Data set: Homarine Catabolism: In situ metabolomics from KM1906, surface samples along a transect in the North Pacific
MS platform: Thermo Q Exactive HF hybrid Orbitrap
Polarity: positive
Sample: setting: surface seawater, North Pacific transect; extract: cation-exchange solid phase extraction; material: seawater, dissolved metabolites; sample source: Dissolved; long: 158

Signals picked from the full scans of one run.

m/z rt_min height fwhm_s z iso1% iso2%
70.041 20.43 1.5e4 14 - - -
128.082 20.43 1.5e4 7 - - -
280.163 20.44 1.9e4 14 - - -
226.904 20.44 1.7e4 34 - - -
73.077 20.44 1.4e4 23 - - -
220.932 20.44 1.4e4 40 - - -
124.042 20.46 1.8e4 22 - - -
128.093 20.46 1.5e4 38 - - -
133.101 20.47 2.0e4 12 - - -
207.018 20.47 1.8e4 55 - - -
453.881 20.47 1.7e4 9 - - -
105.070 20.47 1.4e4 40 - - -
179.011 20.49 2.0e4 82 - - -
475.893 20.49 1.7e4 36 - - -
506.853 20.51 1.7e4 33 - - -
280.984 20.51 1.6e4 22 - - -
412.889 20.52 1.6e4 55 - - -
77.039 20.54 4.6e4 26 - - -
462.147 20.54 2.1e4 35 - - -
171.960 20.54 1.9e4 90 - - -
227.284 20.54 1.9e4 46 - - -
157.086 20.54 1.5e4 16 - - -
153.128 20.54 1.4e4 17 - - -
362.929 20.55 2.2e4 39 - - -
552.872 20.55 2.1e4 28 - - -
392.960 20.55 1.6e4 65 - - -
202.144 20.57 1.8e4 58 - - -
447.347 20.57 1.6e4 9 - - -
421.873 20.57 1.5e4 18 - - -
312.041 20.58 1.6e4 10 - - -
182.165 20.58 1.6e4 8 - - -
261.121 20.58 1.6e4 16 - - -
111.039 20.58 1.5e4 6 - - -
276.921 20.58 1.4e4 22 - - -
233.122 20.60 1.7e4 31 - - -
183.138 20.60 1.5e4 13 - - -
316.954 20.60 1.4e4 17 - - -
164.971 20.61 2.0e4 85 - - -
353.906 20.61 2.0e4 40 - - -
373.947 20.61 1.6e4 48 - - -
265.177 20.61 1.5e4 32 - - -
149.117 20.63 2.2e4 54 - - -
480.858 20.63 1.9e4 18 - - -
109.076 20.63 1.7e4 50 - - -
156.077 20.63 1.7e4 29 - - -
252.929 20.63 1.7e4 20 - - -
212.212 20.66 1.6e4 7 - - -
86.097 20.68 1.8e4 17 - - -
70.041 20.68 1.8e4 15 - - -
179.064 20.68 1.8e4 53 - - -
173.081 20.68 1.7e4 69 - - -
158.097 20.68 1.7e4 7 - - -
252.144 20.68 1.5e4 18 - - -
210.930 20.69 1.8e4 50 - - -
107.061 20.69 1.7e4 7 - - -
195.122 20.71 1.8e4 35 - - -
256.984 20.71 1.4e4 6 - - -
99.045 20.72 1.7e4 23 - - -
125.082 20.72 1.6e4 16 - - -
126.092 20.72 1.6e4 18 - - -
302.882 20.74 2.2e4 20 - - -
136.062 20.74 2.1e4 46 - - -
213.278 20.74 2.0e4 39 - - -
404.859 20.74 1.8e4 24 - - -
84.058 20.74 1.5e4 10 - - -
77.039 20.75 5.2e4 20 - - -
136.076 20.75 1.8e4 68 - - -
60.058 20.75 1.5e4 20 - - -
97.051 20.77 2.1e4 9 - - -
159.022 20.78 1.8e4 21 - - -
108.045 20.78 1.6e4 11 - - -
234.116 20.78 1.6e4 30 - - -
492.324 20.80 2.0e4 74 - - -
279.915 20.80 1.7e4 11 - - -
120.024 20.80 1.7e4 18 - - -
157.122 20.80 1.6e4 24 - - -
122.060 20.82 2.0e4 62 - - -
462.147 20.82 1.9e4 19 - - -
195.088 20.82 1.6e4 68 - - -
390.964 20.82 1.6e4 11 - - -
340.268 20.82 1.5e4 8 - - -
456.883 20.83 2.0e4 61 - - -
261.121 20.83 1.8e4 16 - - -
102.034 20.83 1.6e4 9 - - -
119.086 20.85 1.5e4 14 - - -
246.923 20.86 1.7e4 5 - - -
121.101 20.86 1.6e4 6 - - -
141.139 20.86 1.5e4 27 - - -
475.893 20.88 2.1e4 22 - - -
301.885 20.88 1.6e4 15 - - -
266.915 20.88 1.5e4 6 - - -
325.897 20.88 1.5e4 16 - - -
197.154 20.89 1.7e4 12 - - -
416.374 20.89 1.5e4 41 - - -
453.881 20.89 1.4e4 24 - - -
185.154 20.91 1.9e4 98 - - -
252.929 20.91 1.5e4 16 - - -
356.280 20.91 1.5e4 13 - - -
355.368 20.92 2.1e4 16 - - -
273.960 20.92 1.6e4 40 - - -
178.123 20.94 1.6e4 12 - - -
143.011 20.94 1.6e4 50 - - -
216.160 20.94 1.6e4 35 - - -
375.887 20.94 1.5e4 10 - - -
227.287 20.95 1.9e4 24 - - -
229.199 20.97 1.6e4 36 - - -
399.028 20.99 1.7e4 29 - - -
373.946 21.00 1.8e4 25 - - -
340.866 21.00 1.6e4 17 - - -
340.268 21.00 1.5e4 8 - - -
168.123 21.02 1.5e4 35 - - -
390.964 21.03 1.6e4 30 - - -
129.066 21.03 1.4e4 13 - - -
157.086 21.05 1.8e4 11 - - -
198.950 21.06 1.8e4 30 - - -
158.118 21.06 1.7e4 7 - - -
73.077 21.06 1.6e4 20 - - -
226.904 21.08 1.6e4 20 - - -
146.926 21.08 1.5e4 21 - - -
139.050 21.08 1.4e4 8 - - -
215.164 21.11 1.8e4 63 - - -
214.984 21.11 1.6e4 17 - - -
125.082 21.11 1.6e4 18 - - -
102.055 21.11 1.5e4 16 - - -
188.128 21.13 2.4e4 27 - - -
230.140 21.13 1.7e4 14 - - -
261.121 21.13 1.6e4 11 - - -
113.096 21.13 1.5e4 10 - - -
404.859 21.13 1.4e4 20 - - -
222.966 21.14 1.8e4 7 - - -
165.068 21.14 1.7e4 6 - - -
320.884 21.14 1.7e4 8 - - -
67.042 21.14 1.7e4 30 - - -
77.039 21.17 5.3e4 13 - - -
121.101 21.17 2.1e4 46 - - -
119.086 21.17 1.7e4 19 - - -
102.034 21.17 1.5e4 8 - - -
181.939 21.19 3.1e4 20 - - -
414.837 21.20 2.1e4 21 - - -
227.284 21.20 2.1e4 19 - - -
473.897 21.20 1.8e4 12 - - -
492.324 21.20 1.7e4 45 - - -
197.154 21.20 1.5e4 14 - - -
336.859 21.22 2.0e4 20 - - -
128.071 21.22 1.4e4 16 - - -
89.060 21.23 2.0e4 47 - - -
167.154 21.23 1.6e4 71 - - -
125.082 21.23 1.5e4 17 - - -
144.081 21.23 1.4e4 11 - - -
259.916 21.25 2.7e4 17 - - -
178.903 21.25 1.8e4 21 - - -
373.946 21.25 1.5e4 5 - - -
421.873 21.25 1.4e4 24 - - -
239.932 21.27 2.1e4 112 - - -
108.045 21.30 1.6e4 52 - - -
156.077 21.30 1.5e4 11 - - -
412.889 21.31 1.5e4 50 - - -
252.929 21.31 1.5e4 13 - - -
153.128 21.34 1.8e4 50 - - -
135.067 21.36 1.6e4 20 - - -
232.114 21.36 1.5e4 9 - - -
301.885 21.36 1.5e4 7 - - -
105.070 21.37 1.8e4 28 - - -
141.051 21.40 4.9e4 54 - - -
373.946 21.40 2.0e4 20 - - -
256.984 21.42 1.8e4 40 - - -
334.090 21.42 1.6e4 16 - - -
195.122 21.42 1.5e4 15 - - -
193.002 21.45 1.5e4 12 - - -
240.142 21.48 1.7e4 49 - - -
355.369 21.48 1.4e4 49 - - -
125.108 21.50 1.4e4 26 - - -
174.113 21.51 2.2e4 172 - - -
479.863 21.51 2.2e4 56 - - -
170.154 21.51 1.4e4 19 - - -
211.062 21.53 2.0e4 72 - - -
456.883 21.53 1.8e4 18 - - -
214.255 21.53 1.6e4 9 - - -
158.118 21.53 1.5e4 9 - - -
170.118 21.53 1.5e4 15 - - -
86.097 21.53 1.4e4 20 - - -
77.039 21.54 6.0e4 18 - - -
101.035 21.54 2.3e4 115 - - -
265.177 21.54 1.8e4 30 - - -
120.072 21.54 1.5e4 29 - - -
178.123 21.56 1.6e4 41 - - -
144.081 21.56 1.5e4 21 - - -
475.893 21.56 1.4e4 8 - - -
370.982 21.58 2.2e4 93 - - -
356.280 21.58 1.4e4 32 - - -
552.872 21.58 1.4e4 7 - - -
166.065 21.59 1.6e4 23 - - -
133.101 21.59 1.5e4 6 - - -
102.034 21.61 1.6e4 14 - - -
157.086 21.61 1.5e4 31 - - -
211.170 21.61 1.5e4 10 - - -
143.154 21.61 1.5e4 20 - - -
316.954 21.61 1.5e4 12 - - -
264.890 21.61 1.5e4 24 - - -
280.911 21.62 1.9e4 20 - - -
